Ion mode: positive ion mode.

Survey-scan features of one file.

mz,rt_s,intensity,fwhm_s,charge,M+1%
391.193,306,3.3e3,3,-,-
201.044,306,2.0e3,2,-,-
272.936,307,9.0e3,3,-,-
158.961,307,1.1e4,192,-,-
236.999,307,4.9e3,5,-,-
219.899,307,4.0e3,26,-,-
255.010,307,3.5e3,3,-,-
137.987,307,2.8e3,106,-,-
218.151,308,6.1e3,17,-,-
329.229,308,2.3e3,3,-,-
214.250,309,5.5e3,3,1,16
282.907,309,3.7e3,4,-,-
241.973,309,2.4e3,2,-,-
628.535,309,2.3e3,12,-,-
475.244,309,2.0e3,4,-,-
350.989,310,7.3e3,2,-,-
261.107,310,2.5e3,3,-,-
174.991,310,2.4e3,3,-,-
329.003,310,3.7e3,4,-,-
327.008,310,3.3e3,4,-,-
218.974,310,3.1e3,10,-,-
348.213,310,2.5e3,3,-,-
352.982,310,2.3e3,4,-,-
215.927,310,2.2e3,3,-,-
245.917,310,2.5e3,8,-,-
260.925,310,2.4e3,10,-,-
256.299,311,8.1e3,3,1,18
606.549,311,2.1e3,9,-,-
289.104,312,3.4e3,3,-,-
125.082,312,2.8e3,2,-,-
177.952,312,5.2e3,20,-,-
257.975,312,3.3e3,13,-,-
216.950,312,2.7e3,10,-,-
228.270,312,5.4e3,3,-,-
247.891,312,2.3e3,6,-,-
605.547,313,5.2e3,10,-,-
216.086,313,2.1e3,3,-,-
223.987,313,2.0e3,7,-,-
628.532,315,2.0e3,6,-,-
256.954,315,3.9e3,24,-,-
414.761,315,2.5e3,3,-,-
171.991,315,2.3e3,51,-,-
126.990,316,5.3e3,11,-,-
289.927,316,2.1e3,5,-,-
272.933,316,8.7e3,8,-,-
154.004,316,2.8e3,67,-,-
278.027,316,2.9e3,4,-,-
238.216,317,5.8e3,3,1,20
241.979,317,2.3e3,2,-,-
217.104,317,3.1e3,14,-,-
760.587,318,3.7e3,3,-,-
790.561,318,2.7e3,5,-,-
445.358,318,2.4e3,3,-,-
289.922,318,2.1e3,3,-,-
628.541,318,2.3e3,12,-,-
786.598,318,2.0e3,13,-,-
278.024,318,2.7e3,3,-,-
280.102,318,2.2e3,3,-,-
354.282,319,2.2e3,23,-,-
223.990,319,2.0e3,3,-,-
236.070,319,2.0e3,14,-,-
156.985,319,2.0e3,6,-,-
369.309,319,4.2e3,2,-,-
125.085,319,3.2e3,19,-,-
247.894,319,2.5e3,5,-,-
577.516,319,2.2e3,33,-,-
344.872,320,3.3e3,3,-,-
216.950,320,2.5e3,6,-,-
126.994,321,5.0e3,2,-,-
209.192,321,3.0e3,6,-,-
289.927,321,2.2e3,5,-,-
257.975,321,3.7e3,3,-,-
414.755,321,2.4e3,39,-,-
260.922,321,2.3e3,3,-,-
255.010,321,3.2e3,11,-,-
229.942,322,2.1e3,6,-,-
605.549,322,5.4e3,11,-,-
165.989,322,2.8e3,36,-,-
463.260,322,2.4e3,7,-,-
247.891,322,2.2e3,15,-,-
223.987,322,2.2e3,4,-,-
184.987,323,2.4e3,2,-,-
603.533,323,4.1e3,22,-,-
606.550,323,2.3e3,4,-,-
272.933,323,8.4e3,7,-,-
278.024,323,2.8e3,3,-,-
257.979,323,2.9e3,2,-,-
249.918,324,2.7e3,7,-,-
606.554,324,2.6e3,9,-,-
260.925,324,2.5e3,7,-,-
217.104,324,3.6e3,8,-,-
354.289,324,2.2e3,2,-,-
415.211,325,7.7e3,3,-,-
453.165,325,6.2e3,4,1,28
236.999,325,5.0e3,3,-,-
229.139,325,4.1e3,30,-,-
514.316,325,3.4e3,4,1,33
261.107,325,2.9e3,3,-,-
461.270,325,4.2e3,3,-,-
96.961,325,2.9e3,61,-,-
257.975,325,3.2e3,3,-,-
278.027,326,3.1e3,8,-,-
413.342,326,2.5e3,2,-,-
233.077,326,2.0e3,5,-,-
126.990,326,5.4e3,9,-,-
362.170,326,3.0e3,3,-,-
414.759,326,2.4e3,4,-,-
463.259,326,2.1e3,6,-,-
238.109,327,6.7e3,3,2,24
216.086,327,2.3e3,3,-,-
255.010,327,3.3e3,3,-,-
218.977,327,2.7e3,4,-,-
238.112,327,6.1e3,3,2,26
245.917,327,2.5e3,8,-,-
229.939,328,2.1e3,6,-,-
395.324,328,3.7e3,3,1,37
226.148,328,2.5e3,3,-,-
156.986,328,2.2e3,4,-,-
197.914,328,2.0e3,71,-,-
218.974,329,3.1e3,6,-,-
337.233,329,4.7e3,5,-,-
790.554,329,3.4e3,55,1,46
133.062,329,2.7e3,46,-,-
260.925,329,2.1e3,5,-,-
272.936,329,8.0e3,3,-,-
293.208,329,7.0e3,6,1,14
237.002,330,4.9e3,3,-,-
278.027,330,2.8e3,3,-,-
311.146,330,2.3e3,3,-,-
218.151,330,5.0e3,5,-,-
182.961,330,2.0e3,51,-,-
457.227,330,2.8e3,3,-,-
231.907,331,9.2e3,75,-,-
192.939,331,5.3e3,2,-,-
77.038,331,5.0e3,2,-,-
100.110,331,4.7e3,1,-,-
279.912,331,2.3e3,2,-,-
176.553,331,4.7e3,72,-,-
125.086,331,3.6e3,10,-,-
273.955,331,3.2e3,7,-,-
266.932,331,2.1e3,7,-,-
627.534,331,5.6e3,109,1,44
603.537,331,3.8e3,8,-,-
577.518,331,2.3e3,16,-,-
111.010,332,3.0e3,62,-,-
318.300,332,8.5e3,3,1,19
219.896,332,3.2e3,2,-,-
463.260,332,2.5e3,6,-,-
272.933,332,8.6e3,5,-,-
234.037,332,2.0e3,2,-,-
126.989,333,5.0e3,6,-,-
241.973,333,2.6e3,3,-,-
459.379,333,7.8e3,3,1,30
218.151,333,5.1e3,8,-,-
147.035,333,4.3e3,45,-,-
216.083,333,2.4e3,3,-,-
236.070,333,2.2e3,4,-,-
475.249,333,2.0e3,3,-,-
261.107,334,2.9e3,2,-,-
218.148,334,4.8e3,4,-,-
288.197,335,2.8e3,4,-,-
223.990,335,2.5e3,3,-,-
603.538,335,3.8e3,2,-,-
125.083,335,3.5e3,6,-,-
133.065,335,2.7e3,5,-,-
306.122,335,2.0e3,3,-,-
237.002,336,4.6e3,2,-,-
215.924,336,2.6e3,7,-,-
252.116,336,2.1e3,2,-,-
603.528,336,3.7e3,3,1,50
278.027,336,3.0e3,2,-,-
132.902,336,2.0e3,88,-,-
103.074,336,2.7e3,3,-,-
375.214,337,3.3e3,3,-,-
175.133,337,6.2e3,4,-,-
170.095,337,2.2e3,3,-,-
468.312,337,3.1e3,3,-,-
321.134,337,2.7e3,3,-,-
606.552,337,2.7e3,12,-,-
249.918,337,2.5e3,6,-,-
272.936,338,8.6e3,3,-,-
279.096,338,8.0e3,2,-,-
414.755,338,2.7e3,17,-,-
229.942,338,2.2e3,7,-,-
233.077,338,2.2e3,3,-,-
219.899,338,3.1e3,3,-,-
263.201,338,2.9e3,3,-,-
278.024,338,2.6e3,4,-,-
629.553,338,2.5e3,5,-,-
925.511,338,2.0e3,21,-,-
341.305,338,2.0e3,5,-,-
350.254,339,5.3e3,6,1,27
629.546,339,2.5e3,44,-,-
447.380,339,2.4e3,4,1,32
274.965,339,2.1e3,9,-,-
126.991,339,5.2e3,10,-,-
229.142,339,3.3e3,3,-,-
255.010,339,3.3e3,6,-,-
241.973,340,2.4e3,3,-,-
215.921,340,2.3e3,6,-,-
